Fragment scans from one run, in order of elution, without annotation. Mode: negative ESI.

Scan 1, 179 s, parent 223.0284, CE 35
S > 20 %	59.014, 74.990, 78.919, 93.001, 149.009, 223.028
M 5–20 %	59.967, 80.917, 100.933, 123.902, 125.899
W ≤ 5 %	206.997

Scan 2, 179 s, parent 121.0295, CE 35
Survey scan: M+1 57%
S > 20 %	59.014, 61.018
M 5–20 %	60.017, 77.054, 92.027, 121.029

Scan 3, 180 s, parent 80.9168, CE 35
S > 20 %	80.917

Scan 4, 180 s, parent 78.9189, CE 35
S > 20 %	78.919

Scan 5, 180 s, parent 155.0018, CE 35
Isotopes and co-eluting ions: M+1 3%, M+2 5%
S > 20 %	59.014

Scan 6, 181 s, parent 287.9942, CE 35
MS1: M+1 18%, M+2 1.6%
S > 20 %	59.014

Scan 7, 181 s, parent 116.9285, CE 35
S > 20 %	99.925, 116.928

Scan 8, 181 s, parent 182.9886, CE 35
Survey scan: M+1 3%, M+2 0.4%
S > 20 %	68.996, 112.985

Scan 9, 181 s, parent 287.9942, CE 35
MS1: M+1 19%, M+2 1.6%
S > 20 %	59.014
M 5–20 %	60.017

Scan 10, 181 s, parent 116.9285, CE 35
S > 20 %	100.926
M 5–20 %	59.014

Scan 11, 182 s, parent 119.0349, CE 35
S > 20 %	59.014

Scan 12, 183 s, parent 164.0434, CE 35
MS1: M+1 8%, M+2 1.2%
S > 20 %	92.058

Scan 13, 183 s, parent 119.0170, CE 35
S > 20 %	59.014

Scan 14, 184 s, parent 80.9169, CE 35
S > 20 %	80.917

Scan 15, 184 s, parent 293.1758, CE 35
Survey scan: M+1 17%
S > 20 %	136.089, 192.115, 193.159, 220.146, 221.154, 236.105
M 5–20 %	71.014, 96.960, 177.092, 205.123, 249.186, 293.176

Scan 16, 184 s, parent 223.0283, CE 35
S > 20 %	59.014, 74.991, 78.919, 80.917, 93.001, 149.009, 223.028
M 5–20 %	59.967, 100.933, 206.997
W ≤ 5 %	123.902, 125.899

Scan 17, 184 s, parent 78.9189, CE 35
S > 20 %	78.919

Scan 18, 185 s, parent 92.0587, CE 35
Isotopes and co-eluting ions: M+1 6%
S > 20 %	59.014
M 5–20 %	65.014

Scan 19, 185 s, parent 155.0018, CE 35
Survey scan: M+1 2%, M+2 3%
S > 20 %	59.014

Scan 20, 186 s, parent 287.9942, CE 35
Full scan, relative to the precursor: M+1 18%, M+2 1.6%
S > 20 %	59.014

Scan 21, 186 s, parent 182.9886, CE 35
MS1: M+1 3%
S > 20 %	68.996, 112.985

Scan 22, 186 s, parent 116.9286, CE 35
S > 20 %	99.925, 116.928

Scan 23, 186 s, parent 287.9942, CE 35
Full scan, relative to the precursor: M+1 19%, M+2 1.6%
S > 20 %	59.014
M 5–20 %	60.017

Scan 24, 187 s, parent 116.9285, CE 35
S > 20 %	100.926
M 5–20 %	59.014

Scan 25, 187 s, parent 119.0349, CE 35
S > 20 %	59.014

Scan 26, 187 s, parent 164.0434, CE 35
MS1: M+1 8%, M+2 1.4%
S > 20 %	92.058
W ≤ 5 %	78.919

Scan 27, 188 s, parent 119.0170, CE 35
S > 20 %	59.014

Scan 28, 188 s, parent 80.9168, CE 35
S > 20 %	80.917

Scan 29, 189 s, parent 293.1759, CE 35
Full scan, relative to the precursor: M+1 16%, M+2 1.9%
S > 20 %	136.089, 192.115, 193.159, 220.146, 221.154, 236.105
M 5–20 %	71.014, 96.960, 177.092, 249.186, 293.176
W ≤ 5 %	205.123

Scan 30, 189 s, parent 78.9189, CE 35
S > 20 %	78.919

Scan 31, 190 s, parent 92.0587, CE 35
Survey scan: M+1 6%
S > 20 %	59.014

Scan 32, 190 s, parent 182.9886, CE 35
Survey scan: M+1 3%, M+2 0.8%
S > 20 %	68.995, 112.985

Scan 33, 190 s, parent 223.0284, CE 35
S > 20 %	59.014, 74.990, 78.919, 80.917, 93.001, 100.933, 149.009, 223.028
M 5–20 %	59.967

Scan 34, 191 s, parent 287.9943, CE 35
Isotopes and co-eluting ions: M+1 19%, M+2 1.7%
S > 20 %	59.014

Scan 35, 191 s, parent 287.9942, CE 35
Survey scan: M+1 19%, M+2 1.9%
S > 20 %	59.014
M 5–20 %	60.017

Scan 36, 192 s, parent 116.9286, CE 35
S > 20 %	99.926, 116.928

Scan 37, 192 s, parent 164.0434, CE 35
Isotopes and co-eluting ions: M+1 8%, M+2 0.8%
S > 20 %	92.058

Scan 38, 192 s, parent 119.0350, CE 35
S > 20 %	59.014

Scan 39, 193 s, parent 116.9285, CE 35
S > 20 %	100.926
M 5–20 %	59.014

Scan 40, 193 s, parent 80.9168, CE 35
S > 20 %	80.917

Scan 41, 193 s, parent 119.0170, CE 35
S > 20 %	59.014

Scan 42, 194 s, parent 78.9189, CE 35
S > 20 %	78.919

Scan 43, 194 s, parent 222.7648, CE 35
S > 20 %	59.014, 74.991, 78.919, 80.917, 93.001, 100.933, 149.009, 222.764
M 5–20 %	44.998, 59.967, 92.058, 99.926
W ≤ 5 %	80.965, 206.997

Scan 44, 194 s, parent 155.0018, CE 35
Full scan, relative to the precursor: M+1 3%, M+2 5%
S > 20 %	59.014

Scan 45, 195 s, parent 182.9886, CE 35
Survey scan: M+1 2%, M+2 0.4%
S > 20 %	68.995, 112.985

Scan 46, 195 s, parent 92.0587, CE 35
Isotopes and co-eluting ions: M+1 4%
S > 20 %	59.014
W ≤ 5 %	65.014

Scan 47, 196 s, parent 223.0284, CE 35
S > 20 %	59.014, 74.991, 78.919, 80.917, 93.001, 100.933, 149.009, 223.028
M 5–20 %	59.967, 99.926, 123.902, 206.997
W ≤ 5 %	116.928

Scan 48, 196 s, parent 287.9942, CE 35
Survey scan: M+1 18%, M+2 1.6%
S > 20 %	59.014
W ≤ 5 %	143.952

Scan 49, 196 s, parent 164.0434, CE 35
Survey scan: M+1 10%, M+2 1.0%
S > 20 %	92.058

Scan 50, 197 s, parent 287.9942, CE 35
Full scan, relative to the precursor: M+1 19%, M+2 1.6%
S > 20 %	59.014
M 5–20 %	60.017

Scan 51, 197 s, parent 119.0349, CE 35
S > 20 %	59.014

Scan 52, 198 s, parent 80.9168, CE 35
S > 20 %	80.917

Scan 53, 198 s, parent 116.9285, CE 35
S > 20 %	99.926, 116.928

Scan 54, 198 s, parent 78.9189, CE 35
S > 20 %	78.919

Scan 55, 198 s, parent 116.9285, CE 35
S > 20 %	100.926
M 5–20 %	59.014

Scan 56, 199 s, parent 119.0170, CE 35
S > 20 %	59.014

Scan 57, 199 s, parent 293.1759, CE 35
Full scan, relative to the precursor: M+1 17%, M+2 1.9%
S > 20 %	136.089, 192.115, 193.159, 220.146, 221.154, 236.105
M 5–20 %	71.014, 96.960, 177.092, 205.123, 249.186, 293.176

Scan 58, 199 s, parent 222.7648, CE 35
S > 20 %	59.014, 74.991, 78.919, 80.917, 93.001, 100.933, 149.009, 222.764
M 5–20 %	59.967, 92.058, 206.997
W ≤ 5 %	99.926, 116.928

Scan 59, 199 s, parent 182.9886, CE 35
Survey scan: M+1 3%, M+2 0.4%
S > 20 %	68.995, 112.985

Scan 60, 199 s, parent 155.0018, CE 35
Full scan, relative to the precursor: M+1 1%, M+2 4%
S > 20 %	59.014

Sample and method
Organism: Homo sapiens
Instrument: Thermo Orbitrap Fusion Lumos Tribrid
Preparation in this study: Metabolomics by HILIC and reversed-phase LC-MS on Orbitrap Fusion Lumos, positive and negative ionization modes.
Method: HILIC negative mode
Treatment: untreated control
Health: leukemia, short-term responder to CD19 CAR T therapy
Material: CAR-T cells
This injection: outcome: Short term responders
Dataset: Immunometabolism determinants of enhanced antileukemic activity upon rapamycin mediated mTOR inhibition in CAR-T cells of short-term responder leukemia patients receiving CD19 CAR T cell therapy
